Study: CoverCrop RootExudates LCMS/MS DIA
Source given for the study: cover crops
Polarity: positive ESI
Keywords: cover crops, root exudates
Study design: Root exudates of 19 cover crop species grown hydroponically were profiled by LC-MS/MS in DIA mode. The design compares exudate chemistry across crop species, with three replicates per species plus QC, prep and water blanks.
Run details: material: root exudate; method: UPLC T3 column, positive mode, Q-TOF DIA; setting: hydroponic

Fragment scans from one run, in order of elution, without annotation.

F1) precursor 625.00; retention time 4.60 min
(91.0549 16), (112.1123 15), (114.0915 23), (149.0240 19), (201.0480 13), (271.1698 14), (289.1816 15), (296.1479 20), (311.1827 20), (342.2440 16), (351.1786 15), (359.2693 22), (360.2557 31), (377.2796 56), (378.2784 21), (395.2902 100), (396.2939 24), (413.3003 59), (414.3228 33), (421.1111 21), (436.2802 16), (465.2666 71), (466.2722 15), (479.2470 39), (509.2930 26), (523.2726 17), (621.3833 63), (622.3868 21)

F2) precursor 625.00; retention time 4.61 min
(91.0544 12), (114.0919 18), (149.0234 27), (200.0714 12), (271.1697 15), (279.0951 12), (289.1817 12), (296.1486 12), (305.1005 19), (311.1826 17), (342.2428 17), (359.2682 23), (360.2558 30), (377.2798 65), (378.2789 21), (395.2905 100), (396.2944 23), (413.3008 46), (414.3273 32), (421.1110 17), (436.2804 15), (465.2669 68), (466.2723 13), (479.2462 38), (509.2934 18), (523.2728 13), (621.3835 66), (622.3866 20)

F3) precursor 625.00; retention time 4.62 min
(91.0545 12), (114.0921 17), (149.0238 45), (200.0714 19), (271.1701 16), (285.1316 13), (289.1814 13), (305.1004 41), (311.1832 15), (342.2434 21), (359.2694 28), (360.2577 33), (375.2643 16), (377.2799 76), (378.2812 22), (395.2908 100), (396.2944 22), (413.3014 35), (414.3276 29), (421.1117 17), (436.2808 15), (465.2672 67), (466.2732 13), (479.2469 47), (523.2737 13), (527.4180 14), (621.3840 96), (622.3875 31)

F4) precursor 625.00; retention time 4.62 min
(91.0543 11), (114.0919 15), (149.0237 63), (200.0716 27), (271.1694 11), (285.1313 14), (305.1004 52), (342.2431 19), (359.2692 26), (360.2575 25), (375.2643 18), (377.2798 69), (378.2806 19), (391.2328 10), (395.2907 67), (396.2934 16), (413.3004 18), (414.3287 14), (421.1118 13), (465.2672 47), (466.2726 11), (479.2468 48), (480.2513 11), (493.2275 11), (523.2734 12), (527.4166 15), (621.3835 100), (622.3873 32)

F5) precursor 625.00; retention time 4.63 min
(91.0547 12), (114.0918 12), (121.0289 12), (149.0237 92), (200.0713 38), (285.1316 18), (305.1003 83), (306.1041 12), (342.2425 18), (351.1786 11), (359.2690 23), (360.2577 19), (375.2645 20), (377.2800 67), (378.2822 17), (391.2318 12), (395.2906 56), (396.2935 12), (413.3009 14), (421.1115 13), (465.2668 51), (466.2734 12), (479.2467 55), (480.2508 12), (493.2276 12), (527.4168 14), (621.3835 100), (622.3868 32)

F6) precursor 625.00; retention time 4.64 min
(91.0549 10), (112.1127 10), (114.0917 11), (121.0290 12), (133.0878 12), (149.0235 100), (200.0708 38), (208.1125 9), (285.1317 13), (305.0999 84), (306.1045 13), (342.2424 13), (351.1776 10), (359.2701 17), (360.2567 14), (375.2639 17), (377.2797 47), (378.2819 11), (391.2311 10), (395.2907 33), (421.1110 13), (465.2666 65), (466.2730 16), (479.2468 41), (493.2275 12), (527.4169 12), (621.3840 85), (622.3871 28)

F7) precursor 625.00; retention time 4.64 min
(91.0549 9), (112.1127 10), (114.0922 10), (121.0289 11), (133.0878 14), (149.0237 100), (150.0272 8), (200.0713 32), (207.0661 10), (305.1006 90), (306.1040 14), (342.2426 11), (351.1790 8), (359.2689 13), (360.2578 10), (375.2650 14), (377.2803 40), (378.2826 9), (391.2311 11), (395.2911 22), (421.1107 16), (465.2675 73), (466.2727 18), (479.2466 31), (493.2281 10), (527.4172 11), (621.3835 78), (622.3863 24)

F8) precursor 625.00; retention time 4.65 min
(91.0546 6), (112.1124 7), (114.0919 8), (121.0286 10), (133.0864 12), (149.0237 100), (150.0272 8), (200.0715 22), (201.0475 6), (207.0657 8), (305.1001 83), (306.1040 12), (342.2429 8), (359.2690 10), (360.2596 8), (375.2654 10), (377.2803 31), (378.2828 8), (391.2289 7), (395.2900 15), (421.1108 13), (465.2669 51), (466.2740 13), (479.2472 21), (493.2263 7), (527.4186 8), (621.3837 66), (622.3864 22)

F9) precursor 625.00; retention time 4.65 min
(91.0545 5), (112.1126 5), (114.0914 6), (115.0546 4), (121.0285 10), (133.0876 11), (149.0235 100), (150.0270 9), (177.1129 5), (200.0708 19), (207.0655 9), (208.1130 6), (305.1001 78), (306.1035 11), (342.2424 6), (359.2694 8), (360.2579 6), (375.2638 6), (377.2795 23), (378.2820 6), (391.2317 6), (395.2899 10), (421.1106 10), (465.2669 35), (466.2727 9), (479.2469 15), (621.3834 54), (622.3867 18)

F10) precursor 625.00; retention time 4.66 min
(89.0595 5), (91.0547 5), (112.1126 4), (114.0922 6), (115.0545 4), (121.0284 10), (133.0872 12), (149.0236 100), (150.0271 8), (177.1124 6), (200.0712 20), (201.0480 4), (207.0664 10), (208.1131 7), (305.1002 79), (306.1042 11), (359.2697 5), (377.2802 14), (391.2334 7), (395.2900 6), (421.1117 10), (465.2674 35), (466.2733 8), (479.2462 15), (481.2569 5), (525.2876 4), (621.3833 42), (622.3868 14)

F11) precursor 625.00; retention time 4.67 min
(89.0601 9), (112.1130 5), (114.0917 7), (115.0547 5), (121.0285 9), (133.0866 20), (149.0235 100), (150.0267 8), (177.1113 9), (200.0710 23), (207.0658 10), (208.1123 7), (224.1423 6), (247.0579 5), (305.1004 78), (306.1037 11), (340.1780 5), (377.2794 9), (391.2338 7), (395.2897 5), (421.1104 9), (465.2666 52), (466.2730 12), (479.2463 21), (481.2575 8), (525.2883 8), (621.3831 38), (622.3861 12)

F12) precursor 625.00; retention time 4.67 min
(89.0597 14), (91.0544 7), (114.0917 9), (121.0285 10), (133.0867 32), (149.0234 100), (150.0271 7), (177.1116 15), (200.0712 24), (207.0655 12), (208.1124 11), (224.1437 14), (305.1000 82), (306.1040 12), (340.1788 8), (377.2794 9), (391.2342 11), (421.1109 11), (465.2665 87), (466.2717 20), (479.2462 40), (480.2500 8), (481.2577 13), (493.2255 8), (525.2878 13), (569.3151 7), (621.3832 48), (622.3867 15)

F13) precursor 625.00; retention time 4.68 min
(89.0600 11), (114.0916 11), (121.0285 8), (133.0874 30), (149.0235 90), (177.1114 14), (200.0715 14), (201.0479 8), (207.0648 12), (208.1126 13), (224.1434 23), (247.0576 9), (305.0999 76), (306.1039 11), (365.1938 9), (391.2316 10), (419.2247 9), (421.1120 9), (465.2672 100), (466.2706 21), (479.2466 57), (480.2496 11), (481.2565 12), (484.3024 9), (493.2256 10), (525.2885 12), (621.3834 48), (622.3870 15)

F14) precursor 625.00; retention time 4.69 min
(91.0546 9), (112.1125 8), (114.0918 13), (121.0289 9), (133.0864 16), (149.0235 95), (177.1093 12), (201.0485 10), (207.0645 13), (208.1125 16), (224.1434 28), (247.0581 13), (305.0999 81), (306.1039 12), (317.1932 9), (365.1928 10), (391.2325 8), (419.2258 11), (465.2672 100), (466.2713 22), (479.2468 66), (480.2513 14), (481.2513 9), (484.3022 16), (493.2269 13), (562.3931 12), (621.3834 40), (622.3861 12)

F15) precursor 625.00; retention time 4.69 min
(91.0547 8), (105.0705 8), (114.0920 13), (115.0545 8), (121.0291 10), (133.0883 9), (149.0235 100), (201.0479 9), (207.0655 13), (208.1125 17), (224.1439 19), (247.0581 15), (279.0946 9), (305.1001 84), (306.1035 12), (317.1938 9), (365.1940 10), (419.2240 9), (465.2672 92), (466.2712 20), (479.2466 61), (480.2502 12), (484.3009 21), (493.2286 12), (535.3464 9), (562.3932 18), (621.3834 22), (622.3869 8)

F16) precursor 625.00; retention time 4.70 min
(84.9601 6), (91.0544 7), (114.0917 10), (115.0538 6), (121.0287 10), (149.0235 100), (150.0269 7), (177.1036 9), (201.0477 6), (207.0657 12), (208.1124 14), (224.1440 10), (227.1066 7), (247.0584 15), (279.0958 7), (305.1000 85), (306.1036 13), (317.1938 9), (365.1935 10), (465.2671 84), (466.2719 20), (479.2462 42), (480.2496 8), (484.3024 22), (493.2266 9), (535.3461 7), (562.3940 14), (621.3845 8)

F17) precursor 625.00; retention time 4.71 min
(91.0548 6), (105.0705 5), (114.0914 8), (115.0540 6), (121.0290 9), (149.0235 100), (150.0271 8), (177.1020 7), (200.0717 7), (201.0482 5), (207.0662 11), (208.1120 11), (224.1432 7), (227.1066 5), (247.0583 15), (279.0937 5), (305.0999 80), (306.1037 12), (317.1935 7), (365.1935 9), (465.2667 66), (466.2718 14), (479.2462 26), (480.2499 5), (484.3015 18), (493.2249 5), (527.4176 7), (562.3937 8)

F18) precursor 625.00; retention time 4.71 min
(84.9604 4), (91.0544 4), (114.0913 6), (115.0554 5), (121.0287 9), (128.0640 4), (149.0236 100), (150.0267 7), (177.1024 7), (200.0710 11), (201.0473 4), (207.0656 10), (208.1129 8), (224.1429 6), (227.1071 4), (247.0585 14), (279.0945 5), (305.1000 79), (306.1033 11), (317.1938 7), (345.1527 5), (365.1945 8), (465.2667 38), (466.2735 9), (479.2459 17), (484.3015 12), (500.1783 5), (562.3932 5)

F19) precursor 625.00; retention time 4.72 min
(91.0547 5), (114.0918 8), (115.0546 5), (121.0289 10), (149.0236 100), (150.0273 8), (156.0804 5), (177.1026 10), (184.1118 6), (185.1219 4), (200.0708 19), (200.1437 6), (207.0665 11), (208.1117 5), (224.1426 8), (227.1072 6), (247.0579 14), (279.0950 4), (305.1000 80), (306.1042 11), (317.1933 8), (365.1941 8), (377.2806 6), (465.2672 24), (466.2731 6), (479.2460 14), (484.3023 11), (500.1788 6)

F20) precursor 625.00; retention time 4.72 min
(114.0916 8), (115.0546 5), (121.0287 9), (149.0237 100), (150.0273 8), (156.0808 7), (177.1021 9), (184.1126 14), (185.1201 8), (200.0708 25), (200.1435 12), (207.0660 11), (224.1427 8), (227.1071 7), (247.0581 14), (305.1000 77), (306.1031 11), (317.1942 8), (337.2097 5), (359.2694 6), (365.1927 9), (377.2800 13), (395.2891 6), (436.2787 5), (465.2671 12), (479.2450 9), (484.3018 10), (500.1784 8)

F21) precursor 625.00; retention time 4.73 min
(91.0548 6), (114.0921 8), (121.0289 9), (149.0238 100), (150.0273 7), (156.0809 9), (177.1016 6), (184.1128 25), (185.1198 16), (200.0711 32), (200.1438 20), (207.0658 11), (224.1430 7), (227.1070 7), (247.0583 14), (305.1003 77), (306.1042 11), (317.1941 8), (342.2430 7), (359.2692 11), (365.1942 11), (377.2806 23), (378.2831 6), (395.2903 11), (484.3021 10), (500.1775 7), (562.3920 6), (567.2985 6)

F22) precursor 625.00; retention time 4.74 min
(114.0913 11), (121.0288 10), (128.0622 8), (149.0236 100), (150.0274 8), (156.0813 14), (157.0882 8), (184.1123 45), (185.1192 27), (200.0709 54), (200.1434 35), (207.0657 11), (212.1438 8), (227.1063 9), (247.0577 16), (305.1001 83), (306.1036 12), (317.1942 11), (342.2434 11), (359.2693 17), (365.1936 18), (377.2799 33), (378.2822 8), (395.2904 17), (484.3006 14), (500.1785 10), (562.3918 11), (567.2991 8)

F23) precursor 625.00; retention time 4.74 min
(91.0545 10), (114.0920 15), (128.0628 11), (149.0237 80), (156.0809 21), (157.0895 10), (184.1125 54), (185.1196 32), (200.0711 100), (200.1437 45), (201.0744 14), (207.0660 12), (212.1435 11), (227.1078 16), (247.0582 14), (305.1004 73), (306.1036 10), (307.1521 10), (317.1945 15), (342.2435 12), (359.2688 16), (365.1937 31), (375.2649 16), (377.2798 31), (395.2908 17), (484.3023 19), (500.1785 12), (562.3925 12)

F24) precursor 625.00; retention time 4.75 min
(91.0548 9), (114.0916 12), (115.0544 8), (128.0629 9), (149.0236 38), (156.0809 17), (184.1124 29), (185.1198 17), (200.0709 100), (200.1438 25), (201.0749 15), (207.0663 8), (212.1435 10), (227.1069 13), (247.0576 8), (305.1003 35), (307.1512 10), (317.1947 13), (359.2688 11), (365.1937 32), (375.2643 17), (377.2806 17), (395.2893 10), (421.1107 8), (484.3013 15), (500.1788 8), (509.2925 10), (527.4173 9)

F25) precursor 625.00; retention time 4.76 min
(91.0545 9), (114.0917 12), (128.0623 10), (149.0235 32), (154.0659 8), (156.0811 14), (184.1128 16), (185.1207 9), (200.0708 100), (200.1436 14), (201.0738 14), (207.0665 8), (212.1446 9), (227.1071 14), (294.1857 30), (305.1003 26), (307.1516 11), (317.1946 15), (331.1729 8), (365.1933 33), (375.2642 18), (377.2796 11), (393.2755 9), (484.3017 16), (509.2925 13), (523.2723 10), (527.4176 9), (553.3185 8)

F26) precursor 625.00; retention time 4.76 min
(91.0548 7), (114.0918 8), (115.0545 5), (128.0621 6), (149.0240 24), (156.0805 7), (194.0971 12), (200.0711 54), (201.0744 6), (208.1136 5), (212.1431 5), (227.1074 9), (294.1856 100), (295.1883 23), (296.1988 14), (305.1001 19), (307.1520 7), (317.1948 10), (331.1729 6), (365.1935 18), (375.2643 11), (377.2792 7), (484.3015 11), (509.2928 13), (523.2725 9), (553.3187 6), (562.3925 5), (567.3001 5)

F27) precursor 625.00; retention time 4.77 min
(91.0549 3), (114.0917 3), (115.0543 2), (128.0627 2), (149.0238 9), (168.0793 2), (191.0726 3), (194.0969 12), (195.1022 3), (200.0710 11), (208.1130 3), (212.1436 2), (227.1077 3), (279.1620 2), (294.1856 100), (294.3594 4), (295.1888 23), (296.1992 11), (305.0999 6), (317.1946 3), (331.1737 3), (365.1937 5), (375.2644 4), (377.2788 4), (484.3023 4), (509.2923 7), (523.2726 4), (562.3906 2)

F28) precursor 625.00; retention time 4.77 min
(91.0547 3), (114.0920 3), (149.0242 5), (191.0730 4), (193.0887 2), (194.0968 18), (195.1021 5), (200.0715 4), (208.1126 5), (227.1075 3), (279.1623 3), (294.1861 100), (295.1901 20), (296.1979 6), (297.2032 2), (305.1007 4), (317.1941 2), (331.1738 3), (359.2682 2), (365.1939 4), (375.2654 4), (377.2804 5), (442.2345 2), (443.2289 3), (484.3019 3), (509.2940 9), (523.2725 5), (562.3935 2)

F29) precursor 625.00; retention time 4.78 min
(149.0239 3), (191.0727 2), (194.0969 14), (195.1024 4), (208.1127 4), (279.1618 2), (294.1852 100), (295.1891 20), (296.1986 8), (359.2692 3), (365.1929 2), (377.2800 5), (509.2933 5), (523.2737 4)

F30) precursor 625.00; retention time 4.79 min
(194.0968 8), (195.1022 2), (208.1127 3), (294.1854 100), (295.1885 16), (296.1976 6), (359.2687 2), (377.2798 4), (509.2928 4), (523.2719 4), (562.3931 2)

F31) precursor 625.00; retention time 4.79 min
(91.0546 4), (114.0919 4), (133.0878 5), (149.0240 3), (194.0969 10), (195.1028 3), (208.1127 5), (212.1439 3), (277.1464 3), (294.1858 100), (294.3597 3), (295.1888 20), (296.1990 8), (331.1736 3), (359.2692 4), (362.1913 4), (365.1942 5), (366.1873 4), (375.2642 3), (377.2796 7), (395.2906 3), (484.3025 3), (509.2933 10), (523.2729 11), (525.2850 4), (537.2543 3), (562.3942 8), (569.3137 3)

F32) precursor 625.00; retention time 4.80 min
(89.0601 8), (91.0546 9), (105.0711 7), (114.0917 10), (133.0869 18), (149.0243 12), (177.1124 8), (194.0971 11), (208.1127 10), (212.1423 7), (277.1458 9), (294.1858 100), (295.1891 21), (305.1016 9), (331.1732 9), (362.1918 15), (365.1935 17), (366.1880 10), (377.2800 11), (450.2929 8), (509.2932 35), (510.2979 7), (523.2726 27), (525.2847 13), (537.2550 7), (562.3939 28), (563.3969 7), (569.3145 11)

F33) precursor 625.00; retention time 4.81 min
(89.0596 18), (91.0545 24), (105.0703 19), (114.0915 27), (133.0876 45), (149.0238 40), (177.1124 19), (208.1121 20), (277.1467 24), (294.1853 91), (295.1899 20), (305.1005 30), (307.1513 20), (331.1729 20), (337.1441 22), (362.1913 34), (365.1935 60), (366.1899 22), (450.2934 32), (509.2928 100), (510.2963 20), (523.2723 61), (525.2844 26), (527.4164 29), (537.2541 19), (562.3939 60), (563.3969 19), (569.3128 22)

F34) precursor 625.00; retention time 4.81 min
(91.0544 24), (105.0703 17), (114.0923 28), (115.0554 15), (118.0654 19), (133.0865 27), (145.0754 24), (149.0236 47), (209.2012 23), (277.1460 16), (294.1855 42), (305.1001 34), (307.1516 20), (315.1722 17), (337.1436 34), (362.1897 21), (365.1935 72), (366.1938 17), (443.2267 15), (450.2929 42), (484.3021 16), (509.2923 100), (510.2970 24), (523.2718 53), (525.2829 18), (527.4168 35), (537.2530 19), (562.3932 43)

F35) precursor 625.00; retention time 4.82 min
(91.0541 19), (105.0704 14), (112.1122 13), (114.0918 26), (118.0656 21), (145.0757 27), (149.0235 45), (201.0487 14), (209.2016 26), (227.1551 16), (279.0945 13), (294.1857 23), (305.1003 35), (307.1517 18), (315.1714 14), (337.1422 32), (365.1934 64), (394.2397 15), (450.2929 48), (462.3562 14), (484.3027 15), (509.2931 100), (510.2965 22), (523.2731 42), (527.4164 25), (535.3461 13), (537.2531 15), (562.3946 26)

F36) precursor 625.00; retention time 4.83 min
(91.0545 14), (114.0920 20), (115.0543 10), (118.0655 23), (128.0645 10), (145.0761 27), (149.0237 43), (209.2013 27), (227.1549 16), (247.0583 9), (279.0948 9), (294.1853 14), (305.1000 34), (307.1526 13), (337.1422 26), (365.1933 45), (394.2389 12), (435.2590 11), (450.2929 53), (451.2961 11), (462.3566 11), (484.3026 10), (509.2935 100), (510.2975 22), (523.2724 32), (527.4169 11), (549.3637 9), (562.3939 16)

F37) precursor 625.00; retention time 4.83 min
(91.0544 10), (114.0914 15), (118.0656 23), (127.1229 8), (145.0759 27), (149.0235 39), (207.0665 8), (209.2016 21), (224.1446 7), (227.1552 14), (247.0585 9), (294.1866 10), (305.1002 32), (307.1516 10), (337.1417 18), (359.2704 6), (365.1936 37), (366.1976 7), (435.2560 7), (449.2527 8), (450.2933 51), (451.2965 11), (462.3571 12), (484.3016 7), (509.2930 100), (510.2964 22), (523.2723 27), (562.3944 12)

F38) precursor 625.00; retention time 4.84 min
(91.0543 10), (114.0917 14), (118.0657 21), (127.1232 8), (145.0759 28), (149.0236 34), (195.1054 7), (207.0662 7), (209.2016 22), (224.1427 6), (227.1545 15), (247.0583 8), (294.1868 11), (305.1001 30), (307.1528 10), (337.1422 19), (359.2689 8), (365.1935 43), (366.1969 8), (435.2570 7), (450.2935 43), (451.2973 10), (462.3573 16), (509.2929 100), (510.2960 21), (523.2727 33), (524.2764 7), (562.3936 15)

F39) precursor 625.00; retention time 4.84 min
(91.0544 12), (114.0915 16), (118.0657 21), (145.0762 24), (149.0235 31), (195.1041 10), (209.1176 8), (209.2014 23), (227.1551 15), (294.1862 13), (305.1005 27), (307.1515 13), (337.1411 33), (359.2690 10), (365.1931 61), (366.1974 11), (423.2453 10), (435.2561 8), (450.2928 32), (461.3101 8), (462.3564 17), (484.3016 8), (509.2929 100), (510.2967 22), (523.2717 45), (524.2762 10), (562.3929 21), (577.3114 9)

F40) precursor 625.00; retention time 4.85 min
(91.0546 15), (114.0913 20), (118.0656 17), (145.0759 20), (149.0236 23), (195.1049 14), (209.1181 15), (209.2010 26), (227.1557 13), (294.1858 17), (305.0998 20), (307.1519 19), (315.1619 13), (337.1408 64), (338.1461 13), (359.2693 14), (365.1932 94), (366.1976 17), (423.2433 12), (450.2928 24), (461.3094 13), (462.3572 15), (509.2933 100), (510.2964 21), (523.2721 59), (524.2765 12), (562.3926 30), (577.3123 18)

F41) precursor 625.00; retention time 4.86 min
(91.0548 15), (105.0704 11), (114.0918 19), (147.0799 11), (149.0240 13), (151.0398 11), (181.0877 11), (195.1048 13), (209.1182 14), (209.2019 20), (294.1858 13), (307.1514 19), (315.1611 14), (337.1417 70), (338.1455 13), (365.1936 92), (366.1972 17), (435.2584 13), (450.2935 14), (476.3734 11), (509.2934 100), (510.2979 21), (523.2729 59), (524.2761 12), (537.2528 12), (549.3618 11), (562.3934 34), (577.3137 25)

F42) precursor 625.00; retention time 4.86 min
(91.0546 12), (105.0699 9), (114.0915 15), (115.0544 8), (119.0859 8), (147.0805 12), (151.0404 8), (181.0867 9), (209.1176 12), (209.2011 9), (307.1525 17), (315.1611 8), (337.1414 39), (347.1837 8), (365.1935 74), (366.1972 13), (435.2563 8), (450.2938 12), (484.3033 9), (509.2933 100), (510.2967 22), (523.2724 45), (524.2761 10), (527.4162 8), (537.2549 10), (549.3621 11), (562.3928 22), (577.3121 14)

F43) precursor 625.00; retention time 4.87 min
(91.0545 11), (105.0702 8), (114.0919 15), (119.0854 9), (147.0803 13), (181.0875 12), (209.1174 12), (279.0954 8), (291.1204 8), (307.1516 15), (337.1418 18), (347.1828 8), (361.2193 7), (365.1938 78), (366.1972 15), (447.2364 11), (450.2931 19), (463.2513 7), (475.2330 8), (484.3015 7), (509.2939 100), (510.2973 22), (523.2726 39), (524.2757 9), (527.4163 8), (537.2574 11), (549.3635 10), (562.3939 13)

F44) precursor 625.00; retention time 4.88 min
(91.0549 12), (105.0699 10), (112.1128 8), (114.0920 16), (119.0858 10), (147.0807 15), (181.0863 14), (201.0472 8), (209.1177 11), (225.1124 8), (233.2009 9), (279.0940 8), (291.1213 10), (307.1519 18), (347.1824 11), (356.2228 9), (365.1936 91), (366.1977 18), (447.2358 11), (450.2939 29), (463.2502 8), (475.2333 9), (484.3007 8), (508.2991 10), (509.2935 100), (510.2971 22), (523.2728 37), (549.3630 8)

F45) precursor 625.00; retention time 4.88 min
(91.0545 11), (105.0703 9), (114.0918 16), (115.0541 10), (119.0856 9), (147.0806 16), (151.1227 18), (181.0865 15), (209.1175 12), (225.1119 9), (233.2016 29), (291.1204 10), (307.1514 17), (347.1825 12), (356.2220 12), (361.2193 9), (365.1936 100), (366.1972 19), (375.2648 8), (447.2362 9), (450.2944 47), (451.2974 11), (463.2494 9), (508.2981 10), (509.2935 91), (510.2971 20), (523.2728 40), (524.2770 9)

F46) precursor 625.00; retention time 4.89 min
(69.0447 17), (77.0386 11), (91.0544 14), (105.0703 12), (112.1124 11), (114.0918 21), (115.0536 11), (147.0805 18), (151.1230 44), (181.0863 17), (207.0655 11), (209.1181 13), (233.2014 64), (234.2053 12), (279.0944 10), (291.1203 10), (307.1521 20), (347.1816 11), (356.2227 14), (361.2193 10), (365.1937 100), (366.1973 20), (450.2937 78), (451.2961 17), (508.2998 11), (509.2935 70), (510.2968 15), (523.2724 45)

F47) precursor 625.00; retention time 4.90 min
(69.0448 21), (77.0391 9), (91.0546 11), (105.0705 9), (114.0916 21), (115.0536 10), (119.0860 9), (147.0808 16), (151.1230 53), (181.0864 16), (207.0661 11), (209.1167 12), (225.1123 9), (233.2016 83), (234.2047 14), (291.1214 11), (307.1512 15), (311.1831 12), (361.2193 12), (365.1937 58), (366.1975 11), (384.2040 10), (389.1781 10), (450.2938 100), (451.2965 24), (463.3246 9), (509.2925 26), (523.2722 27)

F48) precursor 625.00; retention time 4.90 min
(69.0448 19), (91.0547 8), (114.0918 18), (115.0537 8), (119.0857 7), (147.0805 11), (149.0236 8), (151.1229 46), (181.0863 11), (207.0660 11), (209.1173 10), (233.2016 76), (234.2047 12), (291.1209 9), (297.2179 8), (307.1521 10), (311.1827 11), (343.1372 9), (361.2188 8), (365.1934 30), (384.2039 9), (389.1784 10), (421.1101 8), (450.2938 100), (451.2966 24), (463.3256 8), (509.2930 7), (523.2725 14)

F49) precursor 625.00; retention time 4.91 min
(69.0448 19), (91.0545 8), (105.0697 6), (114.0917 14), (115.0536 7), (133.0869 7), (147.0803 9), (149.0234 8), (151.1227 47), (181.0864 9), (207.0662 11), (209.1173 7), (233.2016 79), (234.2048 14), (291.1210 7), (307.1517 10), (311.1827 14), (343.1370 12), (361.2194 8), (365.1929 20), (384.2044 11), (389.1784 13), (421.1121 7), (450.2938 100), (451.2971 24), (463.3268 8), (523.2726 9), (553.3185 8)

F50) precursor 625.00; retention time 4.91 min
(69.0448 25), (91.0542 7), (114.0916 13), (115.0543 7), (133.0856 8), (147.0800 7), (149.0239 8), (151.1231 62), (207.0658 10), (233.2017 100), (234.2047 16), (307.1519 11), (311.1828 15), (343.1377 15), (361.2188 9), (365.1934 18), (384.2040 18), (389.1783 18), (421.1114 7), (450.2935 79), (451.2962 19), (463.3262 6), (523.2717 6), (549.3610 6), (553.3190 12), (567.2981 7), (569.3118 8), (613.3387 7)

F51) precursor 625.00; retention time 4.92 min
(69.0449 25), (91.0544 6), (114.0919 9), (115.0542 5), (133.0874 9), (149.0236 5), (151.1230 60), (152.1257 5), (207.0665 7), (233.2013 100), (234.2047 17), (307.1520 6), (311.1825 7), (343.1367 9), (361.2190 6), (365.1930 14), (384.2039 17), (384.7060 5), (389.1782 13), (421.1103 5), (450.2935 33), (451.2961 7), (525.2903 5), (549.3621 7), (553.3191 12), (567.2994 6), (569.3124 8), (613.3387 7)
